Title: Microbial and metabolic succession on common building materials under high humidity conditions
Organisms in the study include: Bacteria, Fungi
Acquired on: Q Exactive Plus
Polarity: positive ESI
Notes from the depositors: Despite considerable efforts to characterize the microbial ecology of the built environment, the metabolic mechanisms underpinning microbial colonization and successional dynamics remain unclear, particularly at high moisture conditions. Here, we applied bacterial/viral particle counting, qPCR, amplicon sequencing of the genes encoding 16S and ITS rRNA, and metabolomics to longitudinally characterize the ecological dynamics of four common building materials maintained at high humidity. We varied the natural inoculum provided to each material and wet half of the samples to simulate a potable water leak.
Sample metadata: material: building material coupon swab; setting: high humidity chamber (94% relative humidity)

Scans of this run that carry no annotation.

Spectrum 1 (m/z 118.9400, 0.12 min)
m/z 56.943; 57 | 59.931; 26 | 72.938; 179 | 78.998; 91 | 90.948; 132 | 91.055; 1000 | 92.058; 33 | 97.008; 64 | 100.112; 28 | 102.013; 83 | 118.943; 59.

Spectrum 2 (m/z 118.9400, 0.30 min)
m/z 56.943; 23 | 57.071; 24 | 72.938; 192 | 78.997; 104 | 90.948; 137 | 91.055; 1000 | 92.058; 32 | 97.008; 57 | 102.014; 110 | 118.943; 82.

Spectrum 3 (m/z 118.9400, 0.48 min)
m/z 56.943; 31 | 57.070; 22 | 72.938; 207 | 78.998; 70 | 90.948; 161 | 91.055; 1000 | 92.058; 20 | 97.008; 25 | 100.112; 25 | 101.060; 23 | 102.013; 91 | 118.943; 77.

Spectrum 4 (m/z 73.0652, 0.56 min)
m/z 53.972; 68 | 55.055; 106 | 65.509; 82 | 66.954; 89 | 73.065; 1000.

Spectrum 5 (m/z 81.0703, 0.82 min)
m/z 56.073; 51 | 72.918; 51 | 79.055; 645 | 81.070; 1000.

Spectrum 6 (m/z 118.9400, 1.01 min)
m/z 56.943; 127 | 56.965; 75 | 57.071; 24 | 72.938; 356 | 78.997; 71 | 82.014; 32 | 90.948; 323 | 91.055; 1000 | 92.058; 42 | 97.008; 22 | 100.025; 44 | 100.112; 41 | 102.013; 79 | 118.943; 32.

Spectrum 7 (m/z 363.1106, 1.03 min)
m/z 63.067; 39 | 66.039; 37 | 70.954; 41 | 72.919; 53 | 84.960; 56 | 116.869; 53 | 183.022; 63 | 186.923; 107 | 204.933; 63 | 214.917; 1000 | 215.920; 59 | 216.951; 92 | 232.928; 837 | 250.938; 232 | 253.074; 50 | 297.067; 89.

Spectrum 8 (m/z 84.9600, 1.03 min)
m/z 56.966; 1000 | 84.960; 455.

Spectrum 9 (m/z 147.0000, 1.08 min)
m/z 56.965; 111 | 68.983; 100 | 82.014; 182 | 83.015; 162 | 84.012; 100 | 84.960; 873 | 86.993; 255 | 87.994; 129 | 88.953; 1000 | 100.024; 220 | 101.025; 144 | 102.022; 119 | 110.009; 462 | 111.010; 515 | 112.006; 375 | 128.019; 574 | 129.020; 667 | 130.016; 468.

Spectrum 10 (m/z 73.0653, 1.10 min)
m/z 56.965; 1000 | 73.065; 46.

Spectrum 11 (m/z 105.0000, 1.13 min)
m/z 56.965; 137 | 68.983; 817 | 69.983; 62 | 75.010; 21 | 84.016; 52 | 84.960; 34 | 86.956; 28 | 86.993; 1000 | 87.994; 83 | 91.023; 27 | 93.021; 25 | 95.049; 31 | 100.991; 38 | 105.003; 359.

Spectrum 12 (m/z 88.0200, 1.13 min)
m/z 56.965; 1000 | 70.013; 46 | 79.018; 132 | 88.023; 62.

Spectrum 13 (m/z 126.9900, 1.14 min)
m/z 56.965; 169 | 68.983; 390 | 72.938; 56 | 81.070; 103 | 82.014; 877 | 84.015; 63 | 84.960; 371 | 85.963; 90 | 86.993; 934 | 90.948; 42 | 91.023; 109 | 100.024; 1000 | 100.991; 51 | 105.003; 529 | 105.039; 130 | 110.009; 639 | 118.035; 102 | 119.001; 54.

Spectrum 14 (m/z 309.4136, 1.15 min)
m/z 59.050; 32 | 84.960; 280 | 158.928; 131 | 186.922; 369 | 188.782; 32 | 204.933; 193 | 214.917; 1000 | 216.951; 143 | 232.927; 907 | 235.009; 278 | 244.961; 206 | 244.985; 49 | 250.938; 193 | 253.019; 139 | 262.975; 154 | 281.052; 32 | 290.890; 56 | 291.070; 56.

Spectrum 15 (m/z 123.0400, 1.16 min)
m/z 56.965; 200 | 61.008; 37 | 68.983; 268 | 69.983; 24 | 70.013; 228 | 79.018; 445 | 82.014; 35 | 84.960; 29 | 86.956; 49 | 86.964; 29 | 86.993; 1000 | 87.994; 86 | 88.023; 145 | 100.024; 41 | 105.003; 663 | 106.004; 64.

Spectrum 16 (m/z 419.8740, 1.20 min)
m/z 84.960; 20 | 90.977; 26 | 136.969; 23 | 148.813; 22 | 158.927; 36 | 186.923; 56 | 204.933; 38 | 214.917; 1000 | 216.951; 33 | 232.928; 767 | 232.950; 42 | 250.938; 161 | 316.041; 29.

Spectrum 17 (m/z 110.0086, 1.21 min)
m/z 56.965; 1000 | 70.013; 221 | 79.018; 699 | 87.004; 78 | 88.024; 397.

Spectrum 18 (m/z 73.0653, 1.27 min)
m/z 55.055; 40 | 56.050; 24 | 56.965; 1000 | 73.065; 221.

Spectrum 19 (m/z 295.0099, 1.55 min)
m/z 105.019; 20 | 115.039; 172 | 129.018; 151 | 132.958; 39 | 133.049; 78 | 149.023; 44 | 157.049; 1000 | 158.052; 141 | 173.961; 37 | 174.968; 306 | 175.973; 22 | 185.961; 32 | 186.967; 73 | 197.961; 34 | 215.971; 33 | 272.094; 24 | 291.687; 23.

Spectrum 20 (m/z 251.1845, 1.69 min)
m/z 59.050; 395 | 73.065; 29 | 81.070; 28 | 88.076; 24 | 98.984; 39 | 101.060; 109 | 116.963; 30 | 120.057; 212 | 145.007; 28 | 149.023; 1000 | 150.027; 55 | 160.990; 30 | 162.100; 28 | 177.054; 104 | 178.999; 31 | 194.941; 33 | 232.927; 30 | 233.189; 34.

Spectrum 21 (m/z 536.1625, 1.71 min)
m/z 73.047; 102 | 91.058; 75 | 149.045; 445 | 167.055; 129 | 239.895; 71 | 275.887; 64 | 281.052; 360 | 299.060; 1000 | 344.974; 276 | 383.991; 99 | 409.336; 81 | 415.037; 128 | 463.486; 77.

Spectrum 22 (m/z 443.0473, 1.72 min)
m/z 82.044; 34 | 174.968; 97 | 186.969; 246 | 198.969; 374 | 216.979; 182 | 234.989; 72 | 277.000; 1000 | 278.004; 62 | 299.114; 50.

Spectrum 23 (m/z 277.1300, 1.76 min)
m/z 81.001; 46 | 105.018; 47 | 114.091; 66 | 115.039; 152 | 129.018; 171 | 133.049; 93 | 139.002; 34 | 157.049; 1000 | 158.053; 36.

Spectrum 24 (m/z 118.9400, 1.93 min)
m/z 56.943; 20 | 57.070; 20 | 72.938; 127 | 79.055; 21 | 90.948; 83 | 91.054; 1000 | 118.943; 52.

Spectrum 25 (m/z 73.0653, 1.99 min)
m/z 53.415; 109 | 53.418; 119 | 55.055; 171 | 57.723; 99 | 63.372; 110 | 66.915; 118 | 73.065; 1000.

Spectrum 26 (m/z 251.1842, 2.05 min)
m/z 59.050; 364 | 81.070; 37 | 88.076; 31 | 95.086; 24 | 98.984; 96 | 101.060; 37 | 120.057; 143 | 137.095; 22 | 149.023; 1000 | 150.027; 35 | 163.075; 25 | 177.055; 39 | 194.941; 40 | 201.015; 20 | 233.190; 32 | 238.777; 24.

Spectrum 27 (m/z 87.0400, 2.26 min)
m/z 51.951; 105 | 60.081; 119 | 70.066; 1000 | 72.937; 127.

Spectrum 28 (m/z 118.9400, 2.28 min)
m/z 56.943; 40 | 57.070; 32 | 59.050; 24 | 72.938; 150 | 78.997; 32 | 90.948; 71 | 91.055; 1000 | 97.008; 22 | 100.112; 25 | 113.938; 21.

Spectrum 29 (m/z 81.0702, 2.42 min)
m/z 79.055; 868 | 81.070; 1000.

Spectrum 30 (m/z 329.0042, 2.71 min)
m/z 61.985; 24 | 75.026; 38 | 79.999; 27 | 85.868; 30 | 90.025; 25 | 91.055; 183 | 98.984; 1000 | 114.091; 61 | 148.811; 44 | 149.023; 147 | 191.189; 33 | 208.882; 35 | 218.867; 32 | 236.878; 35 | 251.933; 35.

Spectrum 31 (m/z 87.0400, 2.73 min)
m/z 59.050; 316 | 64.092; 153 | 70.066; 1000 | 72.938; 188.

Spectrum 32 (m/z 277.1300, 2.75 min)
m/z 81.001; 39 | 105.019; 45 | 111.008; 36 | 114.091; 65 | 115.039; 154 | 129.018; 177 | 133.049; 101 | 139.002; 33 | 157.049; 1000 | 158.053; 50 | 235.871; 31 | 253.881; 49.

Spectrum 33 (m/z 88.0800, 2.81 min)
m/z 56.965; 49 | 61.029; 59 | 70.066; 348 | 72.045; 211 | 88.076; 1000.

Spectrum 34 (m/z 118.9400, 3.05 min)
m/z 56.943; 68 | 72.938; 161 | 78.997; 30 | 90.948; 114 | 91.055; 1000 | 100.112; 21 | 101.060; 23 | 102.013; 28 | 113.934; 21 | 118.943; 36.

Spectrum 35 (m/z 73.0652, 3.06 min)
m/z 55.055; 161 | 68.182; 98 | 71.460; 90 | 73.065; 1000.

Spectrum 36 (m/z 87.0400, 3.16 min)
m/z 56.965; 215 | 59.050; 277 | 70.066; 1000 | 72.937; 143.

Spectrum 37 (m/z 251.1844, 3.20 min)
m/z 57.071; 24 | 59.050; 394 | 73.065; 33 | 88.076; 28 | 98.984; 33 | 101.060; 80 | 120.057; 172 | 130.980; 32 | 133.966; 31 | 148.813; 34 | 149.023; 1000 | 150.027; 87 | 163.075; 45 | 163.976; 33 | 177.055; 39 | 194.940; 49 | 207.031; 43 | 233.190; 53.

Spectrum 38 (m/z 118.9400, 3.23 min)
m/z 56.943; 27 | 72.938; 151 | 78.998; 21 | 90.948; 92 | 91.055; 1000 | 92.058; 22 | 102.013; 34 | 118.943; 27.

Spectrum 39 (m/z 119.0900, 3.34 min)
m/z 56.943; 27 | 72.938; 163 | 78.997; 45 | 90.948; 91 | 91.054; 1000 | 92.058; 50 | 97.008; 23 | 102.013; 47.

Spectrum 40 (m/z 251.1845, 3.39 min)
m/z 59.050; 427 | 88.076; 40 | 90.022; 23 | 91.889; 21 | 95.992; 21 | 98.985; 115 | 101.060; 50 | 120.057; 200 | 130.979; 29 | 137.096; 47 | 149.023; 1000 | 150.027; 48 | 161.096; 27 | 163.075; 34 | 177.054; 29 | 194.941; 28 | 207.031; 54 | 226.233; 29.

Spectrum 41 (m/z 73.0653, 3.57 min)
m/z 50.718; 68 | 51.494; 61 | 51.892; 62 | 55.055; 327 | 58.058; 62 | 60.227; 72 | 62.444; 58 | 73.065; 1000.

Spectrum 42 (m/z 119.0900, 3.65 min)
m/z 56.943; 46 | 72.938; 160 | 78.998; 54 | 80.057; 23 | 90.948; 115 | 91.055; 1000 | 92.058; 32 | 97.008; 34 | 102.013; 30.

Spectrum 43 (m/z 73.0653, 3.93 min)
m/z 50.058; 47 | 52.635; 46 | 54.216; 52 | 55.055; 116 | 69.654; 61 | 71.504; 77 | 73.065; 1000.

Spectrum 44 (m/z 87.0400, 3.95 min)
m/z 56.965; 171 | 59.050; 231 | 60.082; 110 | 70.066; 1000.

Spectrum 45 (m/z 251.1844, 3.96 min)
m/z 59.050; 328 | 73.065; 27 | 88.076; 34 | 90.021; 29 | 91.925; 35 | 98.984; 154 | 101.060; 132 | 120.057; 192 | 141.048; 30 | 149.023; 1000 | 150.027; 48 | 163.075; 36 | 177.055; 56.

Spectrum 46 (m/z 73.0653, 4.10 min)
m/z 50.060; 41 | 55.055; 332 | 56.050; 65 | 57.848; 47 | 60.262; 49 | 61.482; 44 | 67.721; 49 | 73.065; 1000.

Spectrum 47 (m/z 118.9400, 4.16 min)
m/z 56.943; 64 | 57.071; 21 | 72.938; 152 | 79.055; 23 | 90.948; 141 | 91.054; 1000 | 97.008; 22 | 100.112; 26 | 102.013; 36 | 118.943; 26.

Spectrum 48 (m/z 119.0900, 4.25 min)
m/z 56.943; 30 | 72.938; 183 | 78.998; 29 | 90.948; 101 | 91.055; 1000 | 92.058; 24 | 97.008; 66 | 102.013; 70.

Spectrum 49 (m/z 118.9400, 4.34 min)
m/z 56.943; 72 | 57.070; 30 | 72.938; 283 | 78.998; 30 | 90.948; 182 | 91.055; 1000 | 92.058; 28 | 97.008; 40 | 100.112; 27 | 118.943; 26.

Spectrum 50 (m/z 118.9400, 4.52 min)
m/z 56.943; 25 | 57.071; 26 | 72.938; 191 | 73.065; 49 | 89.060; 28 | 90.948; 144 | 91.055; 1000 | 92.058; 21 | 111.117; 24 | 113.964; 30 | 114.092; 35 | 117.091; 29 | 118.943; 83.

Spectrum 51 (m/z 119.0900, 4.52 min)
m/z 56.943; 44 | 72.938; 174 | 90.948; 169 | 91.055; 1000 | 92.058; 67 | 97.008; 29 | 102.013; 38 | 113.963; 22.

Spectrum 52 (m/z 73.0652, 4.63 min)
m/z 51.488; 86 | 51.505; 84 | 54.881; 112 | 55.055; 252 | 73.065; 1000.

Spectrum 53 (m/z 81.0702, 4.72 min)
m/z 79.055; 748 | 81.070; 1000.

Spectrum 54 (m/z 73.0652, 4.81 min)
m/z 53.421; 111 | 55.055; 144 | 63.705; 86 | 73.065; 1000.

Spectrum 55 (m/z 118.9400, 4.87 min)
m/z 56.943; 26 | 72.938; 186 | 77.023; 21 | 90.948; 135 | 91.055; 1000 | 102.013; 33 | 118.943; 65.

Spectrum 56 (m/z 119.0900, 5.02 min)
m/z 56.943; 36 | 72.938; 151 | 78.997; 27 | 90.948; 106 | 91.054; 1000 | 92.058; 30 | 97.008; 30 | 102.013; 33.

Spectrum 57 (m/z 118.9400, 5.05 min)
m/z 56.943; 27 | 72.938; 144 | 78.998; 27 | 90.948; 121 | 91.055; 1000 | 92.058; 27 | 102.013; 23 | 118.943; 26.

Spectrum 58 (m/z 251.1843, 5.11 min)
m/z 57.034; 25 | 59.050; 382 | 73.065; 30 | 80.028; 22 | 98.985; 45 | 101.060; 98 | 117.091; 21 | 120.057; 155 | 134.974; 22 | 149.023; 1000 | 150.026; 32 | 152.047; 35 | 154.970; 20 | 162.970; 23 | 163.197; 20 | 177.054; 49 | 194.941; 49 | 215.179; 25.

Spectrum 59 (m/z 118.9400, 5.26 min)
m/z 56.943; 51 | 57.071; 21 | 72.938; 158 | 78.998; 27 | 90.948; 99 | 91.055; 1000 | 92.058; 21 | 101.060; 21 | 102.013; 27 | 118.943; 32.

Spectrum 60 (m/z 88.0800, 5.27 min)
m/z 61.029; 51 | 70.066; 227 | 72.045; 174 | 72.920; 38 | 88.076; 1000.

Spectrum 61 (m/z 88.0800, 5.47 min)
m/z 56.965; 58 | 61.029; 44 | 70.066; 70 | 72.045; 92 | 88.076; 1000.

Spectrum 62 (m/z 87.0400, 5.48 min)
m/z 52.943; 132 | 59.050; 461 | 70.066; 1000.

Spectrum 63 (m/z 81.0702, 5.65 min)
m/z 79.055; 876 | 81.070; 1000.

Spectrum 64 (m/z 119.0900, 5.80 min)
m/z 56.943; 62 | 72.938; 182 | 78.998; 61 | 90.948; 98 | 91.055; 1000 | 92.058; 23 | 97.008; 28 | 102.014; 38.

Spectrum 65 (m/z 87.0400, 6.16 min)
m/z 56.965; 211 | 59.050; 239 | 60.082; 184 | 70.066; 1000.

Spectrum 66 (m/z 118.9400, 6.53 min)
m/z 56.943; 34 | 72.938; 159 | 78.997; 57 | 79.055; 22 | 90.948; 94 | 91.055; 1000 | 92.058; 32 | 102.013; 26 | 118.943; 28.

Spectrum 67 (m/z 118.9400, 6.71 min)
m/z 56.943; 31 | 72.938; 132 | 75.027; 21 | 77.023; 23 | 78.997; 32 | 90.948; 84 | 91.054; 1000 | 102.013; 31 | 118.943; 35.

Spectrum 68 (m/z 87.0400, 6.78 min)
m/z 56.965; 253 | 59.050; 240 | 70.066; 1000.

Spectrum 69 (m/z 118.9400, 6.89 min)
m/z 58.066; 20 | 72.938; 92 | 73.065; 31 | 77.023; 39 | 78.997; 25 | 90.948; 76 | 91.055; 1000 | 100.112; 27 | 102.013; 33 | 118.943; 26.

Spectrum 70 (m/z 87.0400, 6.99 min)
m/z 56.965; 291 | 59.050; 282 | 60.081; 193 | 70.066; 1000.

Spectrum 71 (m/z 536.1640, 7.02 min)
m/z 73.047; 150 | 149.045; 462 | 167.055; 77 | 208.991; 66 | 225.134; 61 | 254.763; 77 | 281.051; 387 | 299.060; 1000 | 300.062; 121 | 344.972; 115 | 394.167; 87.

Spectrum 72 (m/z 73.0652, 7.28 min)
m/z 56.435; 166 | 58.391; 145 | 60.262; 202 | 60.574; 183 | 61.443; 161 | 68.633; 186 | 73.065; 1000.

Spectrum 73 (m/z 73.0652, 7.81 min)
m/z 55.818; 107 | 56.050; 123 | 60.539; 102 | 73.065; 1000.

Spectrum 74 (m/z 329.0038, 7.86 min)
m/z 75.027; 66 | 77.111; 25 | 91.054; 348 | 98.984; 1000 | 105.997; 32 | 114.091; 124 | 147.180; 31 | 148.813; 33 | 149.023; 221 | 180.897; 30 | 208.884; 42 | 264.872; 39.
